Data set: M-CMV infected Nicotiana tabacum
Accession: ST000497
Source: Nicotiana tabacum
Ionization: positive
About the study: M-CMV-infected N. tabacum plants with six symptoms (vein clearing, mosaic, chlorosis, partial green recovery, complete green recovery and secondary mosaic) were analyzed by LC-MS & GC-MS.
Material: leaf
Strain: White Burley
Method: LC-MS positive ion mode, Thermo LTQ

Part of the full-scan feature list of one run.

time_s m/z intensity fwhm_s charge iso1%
1 196.8 4.9e4 2 - -
1 281.8 2.8e4 2 - -
1 296.9 2.8e4 2 - -
1 264.9 2.6e4 2 - -
1 264.1 1.3e4 2 - -
7 294.9 1.1e4 4 - -
16 286.2 1.1e4 7 - -
16 132.1 1.6e4 23 - -
20 286.6 2.0e4 2 - -
21 295.1 1.5e4 23 - -
31 512.9 4.5e4 6 1 55
31 515.0 4.2e4 2 - -
31 414.9 3.6e4 4 - -
31 418.3 3.3e4 3 - -
31 361.9 2.3e4 2 - -
31 477.0 1.7e4 4 - -
31 380.6 1.6e4 3 - -
31 308.3 1.5e4 3 - -
31 684.2 1.3e4 2 - -
32 278.4 6.1e4 3 - -
32 416.8 6.1e4 3 - -
32 134.1 6.0e4 5 - -
32 305.0 4.0e4 3 - -
32 252.9 3.1e4 3 - -
32 363.7 3.0e4 3 - -
32 396.2 2.8e4 2 - -
32 516.1 2.8e4 3 - -
32 203.0 2.8e4 6 - -
32 403.8 2.7e4 1 - -
32 531.2 2.7e4 2 - -
32 350.4 2.5e4 3 - -
32 529.8 2.5e4 3 - -
32 211.9 2.5e4 5 - -
32 468.8 2.4e4 4 - -
32 698.6 2.3e4 3 - -
32 592.3 2.2e4 5 - -
32 190.1 2.2e4 6 - -
32 216.2 2.1e4 2 - -
32 371.2 1.8e4 3 - -
32 661.0 1.6e4 3 - -
